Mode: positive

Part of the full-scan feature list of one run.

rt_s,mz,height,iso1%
1010,215.127,2.0e1,-
1011,580.572,3.5e1,-
1011,664.670,2.3e1,-
1011,644.606,1.5e1,-
1011,217.109,2.5e1,-
1011,630.605,2.0e1,-
1011,157.087,1.5e1,-
1011,521.489,1.4e1,-
1012,578.561,3.2e1,-
1012,596.617,2.8e1,-
1012,129.992,1.5e1,-
1013,548.518,1.9e1,-
1013,112.089,1.2e1,-
1013,391.293,4.1e1,-
1013,564.556,3.3e1,-
1013,751.525,7.1e0,-
1013,679.693,6.1e0,-
1014,560.518,1.7e1,-
1014,522.496,1.5e1,-
1014,651.655,1.3e1,-
1014,686.655,1.3e1,-
1014,621.611,1.2e1,-
1014,482.469,1.0e1,-
1014,562.537,1.9e1,-
1014,149.029,1.8e1,-
1014,250.178,1.4e1,-
1014,100.508,5.1e0,-
1015,102.127,3.7e1,-
1015,568.587,2.5e1,-
1015,588.551,2.0e1,-
1015,674.662,2.0e1,-
1015,660.632,1.8e1,-
1015,591.573,1.7e1,-
1015,700.673,9.1e0,-
1015,486.513,7.1e0,-
1015,688.676,1.6e1,-
1016,606.593,2.8e1,-
1016,632.598,2.6e1,-
1016,549.511,1.6e1,-
1016,359.238,1.5e1,-
1016,718.726,8.1e0,-
1016,610.620,2.7e1,-
1016,684.670,1.1e1,-
1016,927.246,7.8e0,-
1016,149.936,6.1e0,-
1017,636.640,2.1e1,-
1017,399.313,1.5e1,-
1017,572.505,1.4e1,-
1018,211.170,4.5e1,-
1018,296.299,2.1e1,-
1018,142.125,1.4e1,-
1018,249.175,3.1e1,-
1018,336.330,2.5e1,-
1019,431.327,4.4e1,-
1019,240.235,3.8e1,-
1019,390.302,3.8e1,-
1019,221.179,2.7e1,-
1019,341.161,2.7e1,-
1019,304.316,2.5e1,-
1019,342.426,1.7e1,-
1019,609.642,8.7e0,-
1020,211.175,4.2e1,-
1020,282.282,3.7e1,-
1020,198.186,3.3e1,-
1020,391.297,2.6e1,-
1020,596.619,1.6e1,-
1020,377.321,1.5e1,-
1020,340.033,4.5e1,-
1020,254.247,3.6e1,-
1020,354.351,2.2e1,-
1020,540.548,8.1e0,-
1021,248.169,3.2e1,-
1021,244.194,1.1e1,-
1021,229.203,4.5e1,-
1022,341.361,3.5e1,-
1022,582.604,3.0e1,-
1022,338.994,2.4e1,-
1022,488.374,7.1e0,-
1022,487.363,2.8e1,-
1022,443.327,2.5e1,-
1022,630.595,1.7e1,-
1022,714.679,1.2e1,-
1022,170.097,9.1e0,-
1023,545.461,1.3e1,-
1023,696.640,8.8e0,-
1023,612.644,7.6e0,-
1023,182.193,3.1e1,-
1023,662.655,2.8e1,-
1023,674.660,2.4e1,-
1023,102.091,1.2e1,-
1024,632.609,3.5e1,-
1024,550.535,3.4e1,-
1024,568.583,3.0e1,-
1024,523.502,1.9e1,-
1024,217.114,1.8e1,-
1024,666.699,1.7e1,-
1024,583.606,1.0e1,-
1024,149.929,9.1e0,-
1024,634.634,3.4e1,-
1024,538.531,3.0e1,-
